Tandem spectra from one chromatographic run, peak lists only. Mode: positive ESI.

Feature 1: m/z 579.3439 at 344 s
102.0681:39 111.0722:9 115.0761:8 124.0806:32 131.0687:10 133.0861:100 144.0755:21 146.0927:30 152.0569:8 155.0989:19 166.0861:12 175.0976:10 177.1110:48 188.1008:13 199.1217:8 221.1402:9 289.1748:7 331.1663:9

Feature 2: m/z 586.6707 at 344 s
102.0690:35 124.0809:15 133.0871:100 144.0752:72 146.0950:28 155.0993:18 166.0878:37 177.1116:93 178.1150:15 188.1011:16 221.1407:32 287.1401:17 297.1179:23 305.1514:15 349.1776:13 464.2151:35 584.6419:18 584.9730:16

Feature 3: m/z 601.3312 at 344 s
102.0685:10 133.0861:39 137.0664:7 144.0746:24 159.0863:11 166.0893:25 177.1100:26 188.1013:21 199.0894:10 210.1136:10 256.1571:7 277.0894:7 315.1271:10 479.2469:9 569.3160:12 599.3264:35 599.6541:14 601.3290:100

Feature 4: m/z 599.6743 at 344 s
102.0698:23 124.0794:36 133.0862:100 144.0761:65 166.0897:52 174.0769:23 177.1122:70 177.1492:26 188.1038:39 199.0919:22 210.1112:29 221.1360:24 233.0697:25 287.1411:23 295.1067:22 337.1219:24 471.2711:32 599.6692:53

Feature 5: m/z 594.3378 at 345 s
102.0690:29 124.0802:36 133.0865:57 144.0779:45 166.0902:34 175.0948:27 177.1117:58 188.1010:21 221.1386:22 299.1721:74 300.1786:100 301.1894:25 345.1797:37 346.1738:23 425.2638:36 468.2474:17 470.2621:81 471.2673:19

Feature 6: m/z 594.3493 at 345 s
102.0674:49 124.0801:34 133.0855:100 144.0758:20 146.0949:16 155.0990:17 166.0886:35 177.1115:96 210.1117:21 221.1375:16 299.1730:81 300.1823:98 301.1872:19 345.1772:61 346.1840:14 468.2393:15 470.2626:40 471.2635:21

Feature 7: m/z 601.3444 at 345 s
102.0685:15 124.0796:35 133.0855:100 144.0780:29 146.0962:28 155.0980:14 159.1003:11 166.0886:28 177.1122:57 188.1021:13 210.1175:11 221.1383:22 287.1368:14 349.1772:13 393.2086:12 481.2568:13 599.3140:17 599.6644:22

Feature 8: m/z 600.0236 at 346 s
102.0678:38 122.0644:10 124.0814:43 133.0852:100 144.0775:42 146.0944:13 155.0983:12 166.0911:34 168.1073:16 175.0995:12 177.1114:63 188.1044:24 221.1376:21 393.2056:11 463.2480:14 525.2822:15 595.3197:12 597.3558:10

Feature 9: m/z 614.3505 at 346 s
102.0678:23 129.1028:30 133.0871:70 144.0763:100 155.1013:26 160.0456:22 164.0718:26 166.0910:69 177.1118:83 188.1022:52 210.1167:42 221.1396:38 271.1260:23 301.1479:27 435.2278:23 611.2706:27 611.3321:27 612.3422:27

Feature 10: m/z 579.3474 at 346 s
102.0680:41 124.0808:35 129.1015:16 133.0846:100 134.0904:15 146.0918:20 155.0991:30 166.0899:21 168.1037:19 175.0947:15 177.1122:36 193.0972:16 243.1239:17 276.1456:16 314.0989:19 468.2459:16 479.2393:21 579.3454:21

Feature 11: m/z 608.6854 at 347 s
102.0671:30 124.0780:21 133.0849:100 139.0504:13 144.0753:23 146.0913:20 155.0970:19 166.0862:34 177.1092:51 178.1159:13 188.1019:14 221.1328:18 301.1497:13 303.1624:18 317.1452:55 318.1520:22 319.1568:15 569.3017:11

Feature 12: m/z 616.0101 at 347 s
102.0652:21 124.0800:34 131.0719:12 133.0847:100 134.0895:15 138.0298:16 144.0746:59 146.0932:28 155.0983:18 166.0883:31 177.1090:66 210.1126:13 221.1347:27 287.1413:13 437.2321:20 438.2307:12 569.3080:12 614.3375:23

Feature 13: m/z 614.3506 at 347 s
102.0667:48 124.0786:37 131.0706:14 133.0846:100 144.0740:28 146.0891:30 155.0954:15 166.0889:44 168.1047:22 177.1101:87 188.1017:16 210.1131:13 221.1375:26 319.1622:15 320.1560:19 331.1671:13 479.2297:14 481.2533:17

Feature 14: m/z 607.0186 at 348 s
102.0665:51 124.0791:26 131.0688:14 133.0848:100 134.0875:8 137.0653:9 144.0769:23 146.0917:32 155.0977:16 166.0864:16 177.1099:45 180.0970:16 188.0987:8 221.1357:10 303.1675:14 315.1293:15 317.1445:26 482.2134:11

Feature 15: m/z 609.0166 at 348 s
102.0653:44 111.0705:10 113.0575:14 124.0778:46 131.0680:19 133.0823:100 144.0719:15 146.0893:14 155.0924:16 166.0857:17 177.1076:42 179.0947:11 180.0957:24 249.1088:10 302.0808:11 303.1606:21 317.1410:46 318.1448:14

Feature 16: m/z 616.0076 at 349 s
102.0651:49 124.0765:46 133.0825:100 136.0734:22 144.0735:47 146.0857:25 155.0973:32 166.0852:43 177.1058:63 178.1117:27 188.0971:28 210.1080:37 221.1293:16 349.1607:18 393.1990:40 419.6688:17 597.2623:16 614.3234:17

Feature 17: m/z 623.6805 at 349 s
102.0655:38 124.0769:30 133.0830:63 134.0859:8 144.0719:16 146.0890:21 155.0949:16 159.0982:8 166.0823:14 168.1009:17 175.0908:10 177.1067:52 221.1310:11 283.1680:8 301.1442:13 468.2371:7 539.9863:18 622.0085:100

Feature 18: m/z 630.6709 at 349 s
102.0637:29 124.0784:24 133.0823:100 134.0857:15 144.0721:49 146.0928:29 147.0315:10 155.0900:10 166.0841:35 168.1032:13 177.1069:69 188.0983:23 204.0710:10 221.1309:21 239.1458:11 303.1604:14 349.1754:10 630.6659:21

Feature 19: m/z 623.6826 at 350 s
102.0636:28 115.0689:8 124.0747:27 133.0802:80 134.0857:13 144.0723:21 146.0887:16 155.0938:11 166.0835:12 175.0880:8 177.1040:49 221.1289:12 301.1452:12 305.1374:9 468.2246:17 539.9792:21 570.2958:10 622.0012:100

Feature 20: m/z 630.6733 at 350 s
102.0640:32 120.0747:17 124.0770:48 133.0810:100 134.0853:20 144.0692:41 146.0870:26 155.0872:15 166.0802:22 177.1047:77 178.1088:17 184.0902:18 188.0939:30 190.1088:22 196.0854:16 221.1319:48 303.1524:40 304.1458:16

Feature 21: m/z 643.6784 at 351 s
102.0628:13 124.0730:20 131.0657:13 133.0803:100 140.0654:14 144.0732:16 146.0892:17 166.0837:36 175.0895:18 177.1042:60 181.0393:12 187.1047:13 188.0930:24 207.7734:11 210.1075:28 221.1291:26 350.1736:12 569.3053:15

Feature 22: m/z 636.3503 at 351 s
102.0640:46 113.0545:8 117.0845:16 122.0547:9 124.0753:31 131.0662:10 133.0802:100 134.0854:9 144.0724:8 146.0878:18 155.0911:11 177.1043:50 178.1119:8 188.0966:20 210.1071:9 221.1274:10 299.1192:10 316.1266:9

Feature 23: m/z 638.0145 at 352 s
102.0632:41 124.0746:46 131.0653:10 133.0787:100 144.0690:9 146.0851:25 152.0504:8 155.0902:17 166.0803:9 168.0960:9 177.1020:64 210.1028:8 211.1042:9 221.1204:13 232.1195:9 265.1501:8 303.1600:10 593.2964:10

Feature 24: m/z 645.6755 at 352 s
102.0619:37 124.0738:22 133.0785:100 144.0695:55 146.0865:21 155.0869:25 159.0908:15 166.0796:27 168.0963:23 177.1027:66 188.0876:18 201.1075:15 207.1038:14 210.1026:30 221.1258:22 254.1242:14 265.1483:14 303.1454:16

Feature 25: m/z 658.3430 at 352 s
102.0616:45 110.0692:16 111.0679:16 124.0750:29 133.0789:100 144.0683:67 146.0852:33 155.0908:21 157.0852:15 166.0803:31 175.0851:16 177.1023:84 188.0965:45 210.1045:33 221.1257:36 481.2244:18 525.2672:16 639.3149:17

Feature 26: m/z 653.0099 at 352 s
102.0632:49 124.0747:32 126.0866:10 131.0625:15 133.0788:100 134.0826:11 144.0692:26 146.0856:20 155.0896:28 166.0784:19 173.1179:10 177.1020:80 188.0910:15 196.0706:10 199.1146:10 243.1268:12 254.1217:10 331.1458:30

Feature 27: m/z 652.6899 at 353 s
102.0628:68 113.0553:10 117.0848:10 124.0755:28 131.0611:10 133.0793:100 137.0620:10 144.0688:27 146.0855:15 152.0537:11 155.0951:15 159.0917:14 168.0884:10 174.0665:12 175.0884:12 177.1019:74 199.1115:9 221.1260:11

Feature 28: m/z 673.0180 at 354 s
102.0622:36 111.0661:15 124.0732:34 133.0783:100 144.0681:49 146.0867:20 155.0890:21 166.0810:42 175.0890:30 177.1012:71 182.0440:17 188.0901:24 210.1001:20 219.1062:14 221.1251:25 254.1285:21 541.4469:16 613.3098:16

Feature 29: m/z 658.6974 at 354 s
102.0636:20 124.0758:28 133.0788:100 134.0838:25 144.0723:39 155.0909:20 159.0908:14 166.0825:28 175.0883:17 177.1019:56 178.1055:22 188.0877:22 210.1049:17 218.0908:16 287.1272:22 305.1441:15 331.1463:14 393.1897:14

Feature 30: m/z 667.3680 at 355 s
102.0651:32 115.0747:8 120.0756:10 124.0748:33 131.0617:10 133.0802:100 134.0855:18 144.0728:12 146.0868:44 155.0919:45 166.0813:30 168.0971:8 177.1036:34 188.0927:8 199.1169:8 221.1229:15 232.1178:8 331.1507:9

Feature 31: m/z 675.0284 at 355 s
95.0476:27 102.0643:48 113.0520:19 124.0735:68 133.0793:81 141.0949:20 144.0711:59 146.0851:28 166.0820:40 168.0947:23 177.1035:100 210.0986:19 221.1270:37 232.1179:21 287.1306:19 481.2350:32 567.2616:21 569.2778:27

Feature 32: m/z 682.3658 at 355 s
102.0643:31 124.0761:27 133.0796:100 134.0793:11 144.0698:40 146.0864:22 155.0929:37 159.0931:10 166.0816:22 168.0984:14 177.1045:50 188.0951:20 210.1066:14 218.0840:9 221.1253:27 232.1192:12 254.1308:10 265.1484:10

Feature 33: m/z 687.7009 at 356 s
102.0629:18 124.0741:26 131.0617:16 133.0801:100 134.0858:16 144.0694:42 146.0893:25 164.0949:15 166.0823:50 168.0935:18 175.0871:17 177.1041:77 188.0902:21 199.0847:18 210.1069:28 221.1265:46 393.1899:17 437.2119:19

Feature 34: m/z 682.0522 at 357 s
102.0651:53 111.0704:14 124.0750:26 133.0810:100 134.0813:12 144.0700:28 146.0889:24 155.0935:37 166.0862:21 174.0658:12 177.1062:59 178.1072:10 180.0935:10 188.0982:26 210.1128:25 221.1310:24 301.1101:10 679.3281:10

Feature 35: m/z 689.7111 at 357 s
102.0635:43 124.0771:47 133.0809:100 134.0834:26 144.0741:39 146.0882:61 155.0928:25 166.0838:54 168.1012:24 177.1052:70 188.0989:35 199.0812:26 210.1052:21 314.1305:22 375.1850:20 493.2528:19 525.2626:24 687.3726:20

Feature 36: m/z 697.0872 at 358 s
102.0685:42 124.0815:53 131.0674:14 133.0864:100 134.0884:13 144.0777:27 146.0947:23 155.0995:33 175.0934:22 177.1119:66 178.1161:24 188.0997:12 203.1017:12 217.0868:13 221.1314:13 265.1598:15 283.1850:12 537.2909:13

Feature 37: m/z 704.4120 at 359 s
102.0700:38 124.0837:38 133.0865:100 137.0595:19 144.0774:74 146.0962:23 166.0880:46 177.1120:65 188.1028:50 190.1171:22 199.1298:22 221.1362:33 256.1206:21 298.2481:18 327.1620:20 344.1736:22 418.2090:18 586.7732:19

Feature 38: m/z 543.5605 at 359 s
102.0690:22 111.0725:21 124.0805:28 131.0576:14 133.0865:100 144.0781:60 146.0951:38 152.0580:13 155.1011:13 166.0890:26 174.0714:22 177.1127:58 188.1039:12 196.0869:18 221.1382:26 305.1590:12 437.2385:20 525.2829:13

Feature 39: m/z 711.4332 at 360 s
102.0704:41 117.0924:14 124.0819:34 130.0652:12 133.0872:100 134.0910:15 144.0794:12 146.0968:48 155.0997:22 166.0907:45 168.1093:11 177.1131:57 188.1074:11 210.1161:12 221.1387:25 585.3107:19 708.3682:14 708.4168:14

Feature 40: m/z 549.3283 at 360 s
102.0687:48 124.0818:38 133.0882:100 137.0645:16 144.0776:46 146.0950:29 155.1011:18 174.0759:20 177.1124:74 188.1030:38 196.0876:21 221.1396:27 299.1763:47 300.1834:80 301.1851:18 424.2635:23 425.2707:22 426.2798:17

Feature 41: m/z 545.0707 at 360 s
102.0693:45 117.0935:11 124.0826:31 133.0876:100 144.0782:22 146.0951:45 155.1016:13 166.0927:13 168.1089:15 175.0970:11 177.1132:61 178.1173:10 221.1403:15 277.0993:10 299.1766:12 300.1813:16 481.2655:11 525.2896:10

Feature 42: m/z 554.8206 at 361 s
102.0690:35 124.0817:32 131.0667:14 133.0870:100 138.0352:12 144.0780:45 146.0951:20 155.1015:11 166.0910:26 168.1073:14 177.1136:67 178.1169:15 182.0628:12 188.1034:30 190.1235:10 210.1202:16 221.1393:18 481.2657:13

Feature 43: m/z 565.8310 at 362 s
102.0686:31 124.0819:54 133.0869:100 134.0916:19 144.0781:68 146.0957:25 160.0468:15 166.0907:32 168.1065:21 174.0728:12 175.0923:15 177.1143:58 196.0840:13 221.1386:21 262.1287:13 265.1641:12 481.2697:15 525.2959:16

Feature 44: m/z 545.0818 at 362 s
102.0693:41 124.0815:27 131.0683:10 133.0873:100 144.0776:12 146.0945:22 152.0612:10 155.1032:14 166.0918:7 177.1129:42 299.1763:76 300.1852:88 356.9988:8 424.2625:26 425.2709:15 426.2792:10 435.2213:10 525.2938:9

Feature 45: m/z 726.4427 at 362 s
102.0684:77 110.0719:17 120.0852:19 124.0831:47 133.0873:100 139.0487:23 155.1001:37 166.0912:21 168.1133:19 177.1147:49 210.1143:18 221.1362:29 227.1042:37 229.1538:17 232.1265:18 312.1395:20 331.1687:22 411.2097:21

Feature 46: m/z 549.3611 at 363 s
133.0908:2 227.1624:3 285.1689:2 299.1852:50 300.1928:100 301.1959:24 302.1993:4 424.2728:15 425.2800:21 426.2853:8 549.3608:29

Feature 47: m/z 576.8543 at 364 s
102.0719:61 124.0859:24 133.0906:100 144.0827:46 146.0994:29 155.1049:13 160.0473:10 166.0946:27 168.1126:14 177.1181:83 188.1088:20 190.1286:9 221.1430:30 393.2220:9 422.2558:14 437.2446:12 481.2744:10 547.3454:11

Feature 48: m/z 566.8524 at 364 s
89.0636:8 102.0719:58 111.0760:13 117.0956:7 124.0858:32 131.0759:11 133.0912:100 144.0812:14 146.0993:19 155.1036:22 166.0939:16 168.1139:7 175.1001:6 177.1179:49 178.1208:6 188.1084:7 221.1470:7 265.1693:6

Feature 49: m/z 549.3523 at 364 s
299.1798:50 300.1876:100 301.1911:22 302.1934:3 424.2654:10 425.2722:16 426.2779:6 549.3519:27

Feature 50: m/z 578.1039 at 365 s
102.0704:43 115.0777:8 117.0937:10 124.0829:36 133.0886:100 134.0904:6 137.0658:7 144.0802:15 146.0958:36 155.1006:15 166.0914:10 177.1143:45 178.1190:13 210.1210:6 221.1419:6 422.2515:12 423.2543:9 437.2347:7

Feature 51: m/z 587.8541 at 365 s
102.0700:25 124.0826:26 133.0884:78 144.0791:12 146.0964:22 155.1024:11 166.0919:21 168.1098:8 177.1149:45 178.1180:9 188.1071:11 221.1402:12 297.1277:29 299.1425:18 462.2146:7 464.2254:100 465.2294:32 466.2400:47

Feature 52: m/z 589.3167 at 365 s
102.0700:54 124.0817:32 133.0885:76 144.0791:22 146.0964:26 155.1022:15 166.0932:17 177.1151:55 221.1392:15 297.1259:32 299.1433:39 300.1456:11 406.2150:12 464.2247:97 465.2284:39 466.2402:100 467.2430:31 589.3132:22

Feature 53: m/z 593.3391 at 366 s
102.0657:40 124.0779:44 133.0834:64 144.0755:38 146.0905:13 155.0959:25 166.0865:19 168.1034:13 177.1082:61 188.0984:12 221.1350:17 299.1322:30 344.1617:12 465.2092:17 466.2224:100 467.2263:31 468.2298:16 591.3029:15

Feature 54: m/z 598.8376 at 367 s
102.0662:35 124.0786:41 133.0832:100 134.0866:10 144.0730:33 146.0900:38 152.0539:8 155.0952:11 159.0983:8 166.0878:20 168.1023:7 175.0908:9 177.1078:59 178.1115:8 188.0983:16 221.1336:15 233.0588:9 569.2964:13

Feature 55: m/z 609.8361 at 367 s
102.0657:27 117.0902:10 124.0791:17 131.0661:14 133.0832:100 134.0861:17 138.0314:15 144.0746:60 146.0903:18 166.0868:36 168.1031:12 177.1086:72 180.0988:21 188.0999:29 210.1095:15 221.1319:24 349.1763:12 481.2499:11

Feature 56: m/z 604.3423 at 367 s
102.0660:45 124.0786:35 131.0577:14 133.0838:100 134.0863:12 144.0737:50 146.0913:24 152.0569:11 155.0950:18 166.0864:24 168.1021:11 174.0699:13 177.1078:66 188.0988:32 190.1184:10 210.1101:13 221.1350:15 437.2263:11

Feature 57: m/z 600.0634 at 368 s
102.0600:57 111.0630:6 117.0841:11 124.0717:40 131.0610:8 133.0761:100 134.0810:11 144.0667:8 146.0824:22 152.0492:6 155.0871:23 166.0766:8 168.0932:12 175.0843:8 177.0979:58 210.0984:9 221.1203:11 240.0911:5

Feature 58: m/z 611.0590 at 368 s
102.0605:54 124.0713:39 133.0755:100 137.0527:9 144.0648:24 146.0815:33 152.0475:10 155.0866:25 159.0878:9 166.0777:17 168.0938:13 174.0593:8 177.0987:62 178.1002:8 180.0876:29 199.1082:8 221.1193:18 303.1382:9

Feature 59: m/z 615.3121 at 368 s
102.0600:46 124.0712:36 133.0758:100 134.0786:11 138.0202:10 144.0650:53 146.0815:26 155.0873:16 166.0771:38 174.0592:10 177.0990:66 180.0868:25 188.0862:17 210.0973:8 221.1202:23 305.1328:9 349.1553:11 569.2706:8

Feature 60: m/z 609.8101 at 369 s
102.0608:52 111.0647:8 113.0534:6 117.0827:8 124.0713:32 133.0759:100 134.0820:7 144.0649:18 146.0813:28 155.0864:21 166.0782:14 168.0948:12 177.0980:54 178.0999:8 180.0876:13 221.1194:14 232.1096:5 525.2466:6

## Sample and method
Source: Homo sapiens
Acquired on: maXis
Study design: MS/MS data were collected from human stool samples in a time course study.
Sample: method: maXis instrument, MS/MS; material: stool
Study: Human Stool Study from Human Stool
